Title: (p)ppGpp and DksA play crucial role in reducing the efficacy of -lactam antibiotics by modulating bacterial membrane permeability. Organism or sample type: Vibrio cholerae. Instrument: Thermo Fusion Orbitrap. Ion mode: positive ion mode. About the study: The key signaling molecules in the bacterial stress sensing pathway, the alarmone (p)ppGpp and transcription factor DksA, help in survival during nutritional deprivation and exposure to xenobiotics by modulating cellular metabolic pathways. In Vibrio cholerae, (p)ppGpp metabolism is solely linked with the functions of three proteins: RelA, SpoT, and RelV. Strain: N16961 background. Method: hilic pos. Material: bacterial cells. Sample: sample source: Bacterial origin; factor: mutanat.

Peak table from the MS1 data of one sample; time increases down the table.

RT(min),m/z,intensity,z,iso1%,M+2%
7.03,372.7523,1.7e4,-,-,-
7.03,196.9524,1.4e4,-,-,-
7.03,414.2155,1.2e4,-,-,-
7.06,231.0994,8.3e4,-,-,-
7.06,474.7650,7.5e4,-,-,-
7.06,376.8068,6.5e4,-,-,-
7.06,350.7827,5.4e4,-,-,-
7.06,634.7424,5.2e4,-,-,-
7.06,672.6982,5.1e4,-,-,-
7.06,114.8939,5.1e4,-,-,-
7.06,534.7861,5.0e4,-,-,-
7.06,336.8527,5.0e4,-,-,-
7.06,414.7624,4.2e4,-,-,-
7.06,636.7218,3.7e4,-,-,-
7.06,510.7416,3.6e4,-,-,-
7.06,476.7629,3.5e4,-,-,-
7.06,610.6969,3.3e4,-,-,-
7.06,448.7414,3.0e4,-,-,-
7.06,404.7512,2.4e4,-,-,-
7.06,574.7213,2.2e4,-,-,-
7.06,392.9064,2.1e4,-,-,-
7.06,450.7388,2.1e4,-,-,-
7.06,316.8031,2.1e4,-,-,-
7.06,273.1099,1.2e4,-,-,-
7.09,428.7958,9.6e4,-,-,-
7.09,266.8392,9.3e4,-,-,-
7.09,474.7835,9.3e4,-,-,-
7.09,670.7188,9.2e4,-,-,-
7.09,388.8606,9.1e4,-,-,-
7.09,180.8716,9.1e4,-,-,-
7.09,124.9227,9.1e4,-,-,-
7.09,614.8082,8.8e4,-,-,-
7.09,304.8629,8.7e4,-,-,-
7.09,570.7626,8.4e4,-,-,-
7.09,271.1306,8.4e4,1,16,-
7.09,276.8505,8.3e4,-,-,-
7.09,432.8512,7.9e4,-,-,-
7.09,456.7907,7.2e4,-,-,-
7.09,504.8038,6.9e4,-,-,-
7.09,138.9195,6.6e4,-,-,-
7.09,634.7612,6.5e4,-,-,-
7.09,406.8268,6.3e4,-,-,-
7.09,336.8715,6.1e4,-,-,-
7.09,376.8257,6.0e4,-,-,-
7.09,294.8799,5.6e4,-,-,-
7.09,194.9047,5.5e4,-,-,-
7.09,446.7618,5.4e4,-,-,-
7.09,654.7430,5.0e4,-,-,-
7.09,278.8661,4.7e4,-,-,-
7.09,360.8123,4.7e4,-,-,-
7.09,322.8748,4.3e4,-,-,-
7.09,572.7420,4.0e4,-,-,-
7.09,268.8367,3.9e4,-,-,-
7.09,752.7204,3.9e4,-,-,-
7.09,210.8727,3.7e4,-,-,-
7.09,616.7876,3.6e4,-,-,-
7.09,434.8298,3.6e4,-,-,-
7.09,79.9898,3.6e4,-,-,-
7.09,458.7895,3.4e4,-,-,-
7.09,168.8622,3.2e4,-,-,-
7.09,754.6996,2.9e4,-,-,-
7.09,306.8603,2.9e4,-,-,-
7.09,606.7578,2.7e4,-,-,-
7.09,644.7128,2.3e4,-,-,-
7.09,556.7667,2.2e4,-,-,-
7.09,357.2402,1.6e4,-,-,-
7.09,343.2246,9.8e3,-,-,-
7.12,610.8515,4.0e4,-,-,-
7.12,483.0759,3.7e4,-,-,-
7.12,136.9201,3.4e4,-,-,-
7.12,116.8909,2.4e4,-,-,-
7.12,618.7671,2.1e4,-,-,-
7.15,470.8639,4.7e4,-,-,-
7.15,552.8095,4.4e4,-,-,-
7.15,612.8310,3.1e4,-,-,-
7.21,142.9481,8.9e4,-,-,-
7.21,438.9163,7.2e4,-,-,-
7.21,586.8913,6.9e4,-,-,-
7.21,532.9616,5.2e4,-,-,-
7.23,779.9184,1.0e5,-,-,-
7.23,80.9480,9.8e4,-,-,-
7.23,514.9246,9.4e4,-,-,-
7.23,728.9156,8.8e4,-,-,-
7.23,750.8972,8.4e4,-,-,-
7.23,656.9138,8.3e4,-,-,-
7.23,202.9435,7.9e4,-,-,-
7.23,810.9188,7.5e4,-,-,-
7.23,574.9105,7.4e4,-,-,-
7.23,246.9330,7.3e4,-,-,-
7.23,794.9235,6.6e4,-,-,-
7.23,542.9275,6.5e4,-,-,-
7.23,520.9195,6.3e4,-,-,-
7.23,492.9427,6.1e4,-,-,-
7.23,602.9227,5.3e4,-,-,-
7.23,630.9172,4.7e4,-,-,-
7.23,82.9450,3.6e4,-,-,-
7.26,678.9304,9.8e4,-,-,-
7.26,596.9271,9.5e4,-,-,-
7.26,633.4545,9.2e4,-,-,-
7.26,551.4510,8.9e4,-,-,-
7.26,592.4527,8.9e4,-,-,-
7.26,950.9640,8.9e4,-,-,-
7.26,707.9485,8.6e4,-,-,-
7.26,666.9461,8.0e4,-,-,-
7.26,832.9003,7.7e4,-,-,-
7.26,215.1254,7.0e4,-,-,-
7.26,809.4407,6.9e4,2,94,-
7.26,931.9434,6.7e4,-,-,-
7.26,842.9353,6.5e4,-,-,-
7.26,768.4396,6.2e4,-,-,-
7.26,719.9284,6.2e4,-,-,-
7.26,567.9485,6.0e4,-,-,-
7.26,543.9417,5.3e4,-,-,-
7.26,502.9401,5.2e4,-,-,-
7.26,712.9204,4.9e4,-,-,-
7.26,645.4345,4.4e4,-,-,-
7.26,696.4689,3.8e4,-,-,-
7.26,130.9578,3.3e4,-,-,-
7.26,162.9510,3.2e4,-,-,-
7.26,600.9690,2.6e4,-,-,-
7.29,849.9410,9.5e4,-,-,-
7.29,255.1567,8.5e4,-,-,-
7.29,830.9523,7.1e4,-,-,-
7.29,924.9380,6.8e4,-,-,-
7.29,270.9776,6.3e4,-,-,-
7.29,649.9516,6.2e4,-,-,-
7.29,269.2578,5.9e4,-,-,-
7.29,526.9466,5.8e4,-,-,-
7.29,510.9377,4.4e4,-,-,-
7.29,771.9657,4.1e4,-,-,-
7.29,328.9362,3.8e4,-,-,-
7.29,614.4660,3.8e4,-,-,-
7.29,474.0006,3.6e4,-,-,-
7.29,444.9852,2.8e4,-,-,-
7.32,715.4574,9.8e4,-,-,-
7.32,510.4498,8.8e4,-,-,-
7.32,859.9738,8.2e4,-,-,-
7.32,748.9492,7.4e4,-,-,-
7.32,294.9637,7.4e4,-,-,-
7.32,920.4651,6.1e4,-,-,-
7.32,187.0258,6.0e4,-,-,-
7.32,819.4730,5.9e4,-,-,-
7.32,789.9508,5.8e4,-,-,-
7.32,492.9601,5.7e4,-,-,-
7.32,186.9634,5.3e4,-,-,-
7.32,105.0054,5.1e4,-,-,-
7.32,328.9542,5.1e4,-,-,-
7.32,573.4643,5.1e4,-,-,-
7.32,731.9562,5.0e4,-,-,-
7.32,502.9714,4.7e4,-,-,-
7.32,801.9315,4.4e4,-,-,-
7.32,801.9762,3.6e4,-,-,-
7.35,934.9691,9.8e4,-,-,-
7.35,888.9944,9.1e4,2,62,-
7.35,602.4851,8.6e4,-,-,-
7.35,929.9961,8.4e4,-,-,-
7.35,268.9472,8.3e4,-,-,-
7.35,268.9431,8.1e4,-,-,-
7.35,643.4867,7.9e4,-,-,-
7.35,941.9768,7.8e4,-,-,-
7.35,269.0397,7.7e4,-,-,-
7.35,937.5054,7.7e4,-,-,-
7.35,187.0274,7.2e4,-,-,-
7.35,590.0031,7.2e4,-,-,-
7.35,410.9571,6.9e4,-,-,-
7.35,949.4861,6.4e4,-,-,-
7.35,186.9655,6.0e4,-,-,-
7.35,478.9789,6.0e4,-,-,-
7.35,978.5072,5.9e4,-,-,-
7.35,568.9795,5.5e4,-,-,-
7.35,645.9363,5.1e4,-,-,-
7.35,269.0495,5.1e4,-,-,-
7.35,104.9790,4.6e4,-,-,-
7.35,104.9806,4.5e4,-,-,-
7.35,105.0026,4.4e4,-,-,-
7.35,351.0834,4.3e4,-,-,-
7.35,655.4673,3.9e4,-,-,-
7.35,758.9817,3.4e4,-,-,-
7.35,185.1149,3.0e4,-,-,-
7.38,684.4883,1.0e5,-,-,-
7.38,972.9457,9.9e4,-,-,-
7.38,908.4845,9.0e4,-,-,-
7.38,637.9712,8.7e4,-,-,-
7.38,556.0096,8.2e4,-,-,-
7.38,725.4897,7.8e4,-,-,-
7.38,970.9976,7.7e4,-,-,-
7.38,838.4620,7.4e4,-,-,-
7.38,879.4635,7.0e4,2,57,-
7.38,833.9664,6.7e4,-,-,-
7.38,467.1022,6.6e4,-,-,-
7.38,404.9732,6.6e4,-,-,-
7.38,754.5106,6.5e4,-,-,-
7.38,848.4947,6.5e4,-,-,-
7.38,918.0157,6.2e4,-,-,-
7.38,807.4932,5.9e4,-,-,-
7.38,737.4704,5.6e4,-,-,-
7.38,631.5066,5.5e4,-,-,-
7.38,486.9768,5.2e4,-,-,-
7.38,795.5123,5.1e4,-,-,-
7.38,982.9791,5.1e4,-,-,-
7.38,871.9542,4.8e4,-,-,-
7.38,574.9633,4.5e4,-,-,-
7.38,778.4721,4.2e4,-,-,-
7.38,623.9547,3.9e4,-,-,-
7.38,322.9703,3.3e4,-,-,-
7.41,882.9552,9.5e4,-,-,-
7.41,434.9629,9.5e4,-,-,-
7.41,800.9525,9.4e4,-,-,-
7.41,535.4773,8.9e4,-,-,-
7.41,516.9670,8.1e4,-,-,-
7.41,598.9694,7.0e4,-,-,-
7.41,742.9675,6.9e4,-,-,-
7.41,568.9690,6.3e4,-,-,-
7.41,268.7415,5.5e4,-,-,-
7.41,804.9450,5.4e4,-,-,-
7.41,588.4595,4.5e4,-,-,-
7.41,598.9904,4.4e4,-,-,-
7.41,525.9567,4.4e4,-,-,-
7.41,547.4576,4.3e4,-,-,-
7.41,228.9922,4.2e4,-,-,-
7.41,868.9607,4.2e4,-,-,-
7.41,932.4457,3.7e4,-,-,-
7.41,510.9505,3.6e4,-,-,-
7.41,186.8449,3.5e4,-,-,-
7.41,680.9725,3.4e4,-,-,-
7.41,527.9673,3.0e4,-,-,-
7.41,104.9292,2.8e4,-,-,-
7.44,382.9495,7.0e4,-,-,-
7.44,129.9569,6.1e4,-,-,-
7.47,332.8948,6.5e4,-,-,-
7.47,308.9077,4.5e4,-,-,-
7.47,226.9305,4.4e4,-,-,-
7.47,324.9076,3.8e4,-,-,-
7.47,186.9121,3.6e4,-,-,-
7.50,292.8764,9.3e4,-,-,-
7.50,290.8843,7.1e4,-,-,-
7.50,334.8741,5.0e4,-,-,-
7.50,356.8560,3.5e4,-,-,-
7.50,153.0635,3.2e4,-,-,-
7.50,284.8891,3.0e4,-,-,-
7.50,180.9784,2.9e4,-,-,-
7.50,418.8564,2.2e4,-,-,-
7.50,454.8331,2.2e4,-,-,-
7.50,282.8970,2.1e4,-,-,-
7.50,284.8633,2.1e4,-,-,-
7.50,376.8587,2.0e4,-,-,-
7.50,220.9414,2.0e4,-,-,-
7.50,414.8146,1.8e4,-,-,-
7.50,348.8429,1.8e4,-,-,-
7.50,244.8708,1.7e4,-,-,-
7.50,312.8922,1.7e4,-,-,-
7.50,390.8535,1.5e4,-,-,-
7.50,324.8817,1.4e4,-,-,-
7.50,268.9023,1.4e4,-,-,-
7.50,286.8605,1.1e4,-,-,-
7.50,252.8899,1.1e4,-,-,-
7.50,538.8155,1.1e4,-,-,-
7.50,80.9539,1.0e4,-,-,-
7.53,242.8786,5.9e4,-,-,-
7.53,308.8504,5.8e4,-,-,-
7.53,202.8860,2.6e4,-,-,-
7.53,306.8582,2.5e4,-,-,-
7.53,310.8476,2.2e4,-,-,-
7.53,348.8688,1.7e4,-,-,-
7.53,244.8757,1.7e4,-,-,-
7.53,302.8345,1.7e4,-,-,-
7.53,372.8301,1.6e4,-,-,-
7.53,364.8169,1.4e4,-,-,-
7.53,366.8088,1.3e4,-,-,-
7.53,262.8418,1.2e4,-,-,-
7.53,220.9145,9.8e3,-,-,-
7.53,512.7917,9.4e3,-,-,-
7.53,434.8302,9.4e3,-,-,-
7.53,368.8062,9.3e3,-,-,-
7.53,222.8887,9.1e3,-,-,-
7.53,558.8313,8.4e3,-,-,-
7.53,528.7659,6.6e3,-,-,-
7.53,122.9456,5.8e3,-,-,-
7.56,266.8657,5.0e4,-,-,-
7.56,300.8372,2.5e4,-,-,-
7.56,350.8481,2.2e4,-,-,-
7.56,218.9174,2.2e4,-,-,-
7.56,326.8217,1.6e4,-,-,-
7.56,90.0551,1.2e4,-,-,-
7.56,268.8639,1.1e4,-,-,-
7.56,342.7958,1.0e4,-,-,-
7.56,318.8033,1.0e4,-,-,-
7.56,328.8662,9.6e3,-,-,-
7.56,320.8005,9.5e3,-,-,-
7.56,408.8067,9.1e3,-,-,-
7.56,496.8308,7.5e3,-,-,-
7.56,342.8478,7.1e3,-,-,-
7.56,554.7895,7.1e3,-,-,-
7.56,79.9899,6.9e3,-,-,-
7.56,220.8965,6.8e3,-,-,-
7.56,490.8098,6.7e3,-,-,-
7.56,450.8044,5.7e3,-,-,-
7.59,180.9040,4.4e4,-,-,-
7.59,200.8939,4.3e4,-,-,-
7.59,258.8525,4.2e4,-,-,-
7.59,324.8244,3.8e4,-,-,-
7.59,415.2116,3.2e4,1,30,-
7.59,260.8447,2.5e4,-,-,-
7.59,138.9384,2.3e4,-,-,-
7.59,300.8631,1.6e4,-,-,-
7.59,138.0663,1.3e4,-,-,-
7.59,322.8321,1.2e4,-,-,-
7.59,384.7803,1.1e4,-,-,-
7.59,382.7827,1.1e4,-,-,-
7.59,486.7810,1.0e4,-,-,-
7.59,340.8557,9.4e3,-,-,-
7.59,364.8427,9.1e3,-,-,-
7.59,532.8077,9.0e3,-,-,-
7.59,386.8248,8.6e3,-,-,-
7.59,202.8920,8.2e3,-,-,-
7.59,242.2843,7.4e3,-,-,-
7.59,360.8011,7.3e3,-,-,-
7.59,388.8040,6.5e3,-,-,-
7.59,506.7839,6.2e3,-,-,-
7.61,432.2382,4.9e4,1,31,-
7.61,316.8112,2.1e4,-,-,-
7.61,131.1180,1.8e4,-,-,-
7.61,318.8084,1.5e4,-,-,-
7.61,260.8496,1.3e4,-,-,-
7.61,366.8219,9.0e3,-,-,-
7.61,380.7907,7.1e3,-,-,-
7.61,402.7986,7.1e3,-,-,-
7.61,338.7717,6.2e3,-,-,-
7.61,302.8606,6.1e3,-,-,-
7.61,570.7633,5.8e3,-,-,-
7.64,162.8995,3.8e4,-,-,-
7.64,127.1231,2.1e4,-,-,-
7.64,278.8159,1.4e4,-,-,-
7.64,398.7568,1.1e4,-,-,-
7.64,473.2648,1.0e4,-,-,-
7.64,194.8729,8.8e3,-,-,-
7.64,360.9780,8.8e3,-,-,-
7.64,302.8424,8.3e3,-,-,-
7.64,544.7396,8.0e3,-,-,-
7.64,422.8013,7.5e3,-,-,-
7.64,424.7805,7.3e3,-,-,-
7.64,548.7817,6.9e3,-,-,-
7.64,564.7554,6.5e3,-,-,-
7.64,438.7494,5.9e3,-,-,-
7.67,96.9219,3.3e4,-,-,-
7.67,282.8397,3.0e4,-,-,-
7.67,340.7983,2.2e4,-,-,-
7.67,218.8599,2.2e4,-,-,-
7.67,111.0554,2.1e4,-,-,-
7.67,332.7851,1.8e4,-,-,-
7.67,399.1447,1.3e4,-,-,-
7.67,336.7745,1.2e4,-,-,-
7.67,334.7773,1.2e4,-,-,-
7.67,586.7375,6.9e3,-,-,-
7.67,496.7337,6.8e3,-,-,-
7.67,196.8700,6.4e3,-,-,-
7.67,247.1653,6.4e3,-,-,-
7.67,536.6871,6.2e3,-,-,-
7.70,203.2230,7.2e4,-,-,-
7.70,158.9220,2.5e4,-,-,-
7.70,238.8626,1.5e4,-,-,-
7.70,352.7484,1.5e4,-,-,-
7.70,274.2741,1.2e4,-,-,-
7.70,400.7542,8.4e3,-,-,-
7.70,358.8216,7.4e3,-,-,-
7.70,414.7308,7.1e3,-,-,-
7.70,512.7079,7.1e3,-,-,-
7.70,115.0503,6.9e3,-,-,-
7.70,354.7458,6.5e3,-,-,-
7.70,145.1336,6.3e3,-,-,-
7.70,284.8378,6.1e3,-,-,-
7.70,478.7287,5.8e3,-,-,-
7.73,215.2230,3.8e4,-,-,-
7.73,274.8265,2.7e4,-,-,-
7.73,216.8678,2.1e4,-,-,-
7.73,318.8163,9.0e3,-,-,-
7.73,298.8710,9.0e3,-,-,-
7.73,460.7572,7.8e3,-,-,-
7.73,374.7955,7.3e3,-,-,-
7.73,476.7312,6.7e3,-,-,-
7.73,502.7550,6.6e3,-,-,-
7.73,213.2074,6.6e3,-,-,-
7.73,278.8810,6.2e3,-,-,-
7.73,227.2231,6.2e3,-,-,-
7.73,98.0602,6.0e3,-,-,-
7.76,276.8187,2.2e4,-,-,-
7.76,98.9190,1.5e4,-,-,-
7.76,356.7721,1.4e4,-,-,-
7.76,334.7824,1.2e4,-,-,-
7.76,176.0932,8.2e3,-,-,-
7.76,256.8339,7.8e3,-,-,-
7.76,552.6610,6.4e3,-,-,-
7.76,450.7075,5.9e3,-,-,-
7.79,141.1387,2.2e4,-,-,-
7.79,254.8365,1.8e4,-,-,-
7.79,358.9800,1.7e4,-,-,-
7.79,316.8370,1.4e4,-,-,-
7.79,276.8239,1.1e4,-,-,-
7.79,426.6810,7.8e3,-,-,-
7.79,376.7750,6.7e3,-,-,-
